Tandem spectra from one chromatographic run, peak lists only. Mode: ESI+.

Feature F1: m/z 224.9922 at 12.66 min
masses <- c(165.210, 167.023, 168.150, 180.983, 181.969, 182.989, 193.042, 194.964, 196.065, 196.996, 197.940, 207.168, 209.133, 210.143, 211.020)
heights <- c(2, 8, 13, 41, 2, 1, 3, 18, 1, 100, 3, 3, 1, 1, 2)

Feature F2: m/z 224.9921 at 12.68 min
masses <- c(165.046, 166.991, 168.156, 179.056, 180.121, 180.991, 182.113, 183.062, 193.021, 194.248, 194.978, 196.958, 198.053, 207.170, 209.180, 210.089, 215.062)
heights <- c(1, 12, 16, 3, 1, 44, 1, 1, 3, 2, 21, 100, 2, 4, 1, 1, 1)

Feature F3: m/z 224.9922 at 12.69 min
masses <- c(165.114, 166.993, 168.174, 179.097, 181.013, 182.032, 183.074, 193.071, 194.168, 194.961, 196.974, 197.952, 206.969, 211.045)
heights <- c(1, 12, 12, 2, 43, 1, 2, 2, 1, 20, 100, 3, 2, 1)

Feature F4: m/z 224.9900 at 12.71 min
masses <- c(165.080, 167.010, 168.170, 179.164, 180.180, 181.008, 182.096, 192.994, 194.972, 196.146, 196.983, 197.931, 207.163, 210.138, 211.067)
heights <- c(1, 11, 13, 2, 2, 43, 2, 5, 20, 1, 100, 3, 2, 1, 2)

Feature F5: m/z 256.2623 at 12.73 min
masses <- c(89.089, 111.140, 130.160, 137.146, 144.180, 149.178, 153.179, 158.173, 172.205, 184.235, 186.219, 199.229, 201.126, 213.171, 214.272, 225.164, 227.154, 241.298, 242.252)
heights <- c(6, 28, 100, 6, 79, 19, 7, 79, 96, 5, 89, 4, 3, 9, 51, 3, 13, 8, 3)

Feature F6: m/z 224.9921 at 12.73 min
masses <- c(164.848, 166.999, 168.193, 179.004, 180.124, 180.992, 182.113, 193.149, 194.970, 196.055, 196.990, 198.017, 207.184, 209.229, 210.107, 211.068)
heights <- c(1, 10, 13, 2, 2, 45, 2, 4, 20, 1, 100, 3, 2, 1, 2, 2)

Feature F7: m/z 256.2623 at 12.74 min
masses <- c(83.088, 85.097, 93.057, 97.122, 116.120, 121.114, 123.070, 125.135, 130.133, 135.153, 139.066, 149.156, 153.081, 172.166, 186.185, 200.169, 212.249, 213.191, 225.220, 226.284, 227.057, 241.251)
heights <- c(23, 20, 7, 24, 100, 13, 7, 6, 55, 11, 7, 11, 6, 39, 38, 35, 3, 6, 3, 6, 5, 6)

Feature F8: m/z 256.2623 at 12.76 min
masses <- c(74.108, 83.118, 88.119, 100.127, 103.094, 114.126, 116.141, 121.155, 125.115, 139.157, 172.174, 186.194, 219.263, 225.160, 226.132, 227.111, 228.257, 238.240, 241.137, 242.226)
heights <- c(6, 6, 100, 8, 1, 3, 36, 5, 2, 3, 15, 11, 3, 2, 3, 2, 3, 5, 2, 1)

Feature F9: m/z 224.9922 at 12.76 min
masses <- c(166.997, 168.153, 169.033, 179.088, 181.005, 182.085, 183.100, 193.090, 194.975, 196.223, 196.936, 197.975, 207.218, 209.131, 210.153, 211.056)
heights <- c(10, 14, 1, 2, 42, 2, 1, 4, 18, 2, 100, 2, 3, 1, 2, 2)

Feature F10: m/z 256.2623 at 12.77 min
masses <- c(79.072, 81.084, 85.105, 86.081, 88.092, 93.115, 95.112, 97.115, 100.111, 102.116, 109.121, 116.100, 128.169, 135.131, 144.133, 158.180, 200.155, 213.239, 214.243, 226.250, 227.186, 228.149)
heights <- c(2, 5, 7, 4, 100, 5, 6, 8, 8, 99, 6, 41, 2, 5, 15, 16, 13, 3, 10, 4, 4, 2)

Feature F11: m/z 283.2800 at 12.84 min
masses <- c(95.132, 97.123, 98.115, 109.146, 111.152, 114.140, 121.083, 123.149, 128.150, 135.144, 137.158, 149.169, 150.191, 163.178, 164.190, 177.141, 184.178, 192.235, 199.222, 247.302, 248.303, 266.328)
heights <- c(6, 6, 3, 6, 5, 4, 4, 3, 4, 6, 3, 5, 5, 6, 6, 4, 3, 4, 3, 19, 83, 100)

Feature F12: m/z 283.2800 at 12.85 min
masses <- c(97.121, 109.122, 121.148, 125.142, 135.123, 136.142, 149.143, 150.171, 156.171, 163.132, 164.150, 167.171, 170.163, 177.171, 178.175, 192.146, 199.223, 213.223, 227.221, 248.315, 265.326, 266.312)
heights <- c(5, 3, 2, 3, 5, 3, 6, 5, 3, 5, 5, 3, 3, 4, 5, 4, 3, 3, 3, 80, 21, 100)

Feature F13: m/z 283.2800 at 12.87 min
masses <- c(95.130, 111.120, 114.107, 125.148, 128.128, 135.134, 142.116, 149.095, 150.155, 156.137, 163.155, 164.165, 170.132, 177.130, 178.144, 184.134, 192.176, 247.284, 248.279, 265.331, 266.286, 266.941)
heights <- c(6, 5, 5, 5, 5, 6, 4, 8, 6, 4, 6, 5, 3, 4, 4, 4, 4, 29, 80, 39, 100, 4)

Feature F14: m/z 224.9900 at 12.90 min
masses <- c(165.032, 167.128, 168.172, 179.171, 180.171, 181.025, 182.229, 183.012, 193.058, 194.993, 196.129, 196.996, 198.023, 207.144, 209.028, 210.169, 211.139, 215.071)
heights <- c(2, 11, 15, 2, 2, 44, 2, 2, 5, 23, 1, 100, 2, 4, 1, 2, 2, 1)

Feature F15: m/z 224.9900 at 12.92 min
masses <- c(165.009, 166.981, 168.141, 169.011, 179.215, 181.008, 182.106, 183.014, 193.120, 194.973, 196.994, 197.921, 207.173)
heights <- c(2, 11, 15, 1, 2, 41, 1, 2, 4, 22, 100, 3, 3)

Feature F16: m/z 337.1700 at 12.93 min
masses <- c(171.000, 185.015, 196.976, 199.042, 209.091, 211.053, 213.059, 223.105, 225.071, 227.113, 235.145, 237.114, 239.094, 241.136, 253.110, 267.141, 279.190, 281.164, 295.163, 322.288, 332.212, 333.215)
heights <- c(63, 54, 10, 29, 16, 45, 17, 18, 100, 13, 12, 18, 91, 11, 36, 16, 9, 17, 12, 12, 14, 12)

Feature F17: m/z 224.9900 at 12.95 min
masses <- c(164.999, 167.015, 168.155, 179.104, 180.141, 181.025, 182.134, 183.052, 189.085, 193.141, 194.973, 196.132, 196.996, 197.973, 207.156, 211.083)
heights <- c(1, 11, 11, 2, 2, 47, 1, 2, 1, 4, 20, 1, 100, 4, 3, 2)

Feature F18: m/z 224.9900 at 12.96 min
masses <- c(165.096, 166.998, 168.198, 179.081, 181.043, 182.136, 183.107, 193.064, 194.998, 197.007, 198.005, 207.156, 211.063)
heights <- c(3, 10, 12, 2, 43, 2, 1, 4, 22, 100, 3, 4, 2)

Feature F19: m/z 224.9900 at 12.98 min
masses <- c(165.087, 167.012, 168.182, 179.118, 180.215, 181.029, 182.232, 183.164, 193.162, 195.008, 196.145, 197.008, 198.013, 211.085)
heights <- c(2, 11, 11, 2, 1, 45, 1, 2, 3, 19, 2, 100, 3, 2)

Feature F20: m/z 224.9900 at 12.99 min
masses <- c(165.193, 166.994, 168.138, 169.083, 179.168, 181.001, 182.022, 183.058, 193.098, 194.015, 194.945, 196.031, 196.963, 197.927, 207.173, 210.062, 211.075)
heights <- c(1, 14, 15, 1, 1, 43, 1, 2, 4, 1, 20, 2, 100, 2, 3, 1, 2)

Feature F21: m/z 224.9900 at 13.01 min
masses <- c(165.127, 167.020, 168.126, 179.172, 180.985, 181.977, 192.998, 194.087, 194.983, 196.977, 198.042, 207.212, 208.825, 210.224, 211.022)
heights <- c(1, 13, 10, 1, 43, 2, 4, 1, 21, 100, 3, 2, 1, 2, 1)

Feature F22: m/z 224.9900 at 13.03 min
masses <- c(165.030, 167.000, 168.158, 179.142, 180.992, 182.060, 183.111, 193.072, 194.951, 196.111, 196.991, 197.997, 207.123, 210.959)
heights <- c(2, 11, 10, 2, 43, 2, 1, 4, 20, 1, 100, 4, 2, 2)

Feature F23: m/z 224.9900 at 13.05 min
masses <- c(165.106, 166.990, 168.133, 179.144, 180.952, 182.012, 183.133, 193.023, 194.949, 196.930, 197.964, 207.188, 211.036)
heights <- c(2, 10, 14, 2, 47, 2, 1, 3, 21, 100, 2, 3, 2)

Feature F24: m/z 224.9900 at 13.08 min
masses <- c(165.050, 166.960, 168.113, 180.151, 180.997, 182.064, 183.068, 193.022, 194.936, 196.944, 198.025, 207.149, 210.085)
heights <- c(2, 13, 12, 1, 40, 2, 1, 5, 18, 100, 2, 2, 1)

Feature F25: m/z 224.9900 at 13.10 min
masses <- c(165.162, 167.044, 168.197, 179.193, 181.048, 182.080, 183.138, 192.060, 193.170, 194.975, 196.026, 197.050, 198.027, 207.243, 208.204, 210.174, 211.114)
heights <- c(1, 13, 13, 1, 40, 2, 1, 1, 4, 24, 1, 100, 3, 3, 1, 2, 2)

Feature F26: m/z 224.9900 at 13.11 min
masses <- c(165.121, 166.994, 168.190, 179.013, 180.993, 182.111, 183.128, 193.143, 195.006, 196.981, 198.005, 207.135, 210.139, 211.019)
heights <- c(1, 12, 12, 3, 41, 1, 1, 4, 21, 100, 3, 3, 1, 3)

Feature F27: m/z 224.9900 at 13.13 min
masses <- c(165.181, 166.969, 168.178, 179.205, 180.990, 183.060, 193.171, 194.970, 196.993, 197.955, 207.093, 211.073)
heights <- c(1, 12, 15, 2, 44, 2, 5, 23, 100, 2, 4, 2)

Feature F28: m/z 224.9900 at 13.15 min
masses <- c(165.032, 167.008, 168.152, 179.138, 180.960, 182.019, 183.060, 193.021, 194.941, 196.953, 197.923, 207.174, 210.021, 210.982)
heights <- c(2, 10, 13, 2, 43, 2, 1, 4, 21, 100, 3, 3, 1, 2)

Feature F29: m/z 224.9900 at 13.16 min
masses <- c(165.111, 166.979, 168.158, 179.158, 180.975, 181.981, 183.106, 193.045, 194.937, 196.106, 196.985, 198.065, 207.177, 209.166)
heights <- c(2, 11, 13, 2, 43, 2, 1, 4, 18, 1, 100, 3, 3, 1)

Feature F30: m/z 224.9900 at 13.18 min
masses <- c(165.141, 167.014, 168.169, 179.062, 180.969, 182.073, 183.107, 193.140, 194.965, 196.084, 196.961, 197.986, 207.059, 211.103)
heights <- c(3, 13, 12, 2, 46, 2, 1, 5, 22, 1, 100, 4, 4, 2)

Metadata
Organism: Homo sapiens
MS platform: LTQ Orbitrap Velos (Thermo Scientific)
Sample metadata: material: maternal plasma
Project: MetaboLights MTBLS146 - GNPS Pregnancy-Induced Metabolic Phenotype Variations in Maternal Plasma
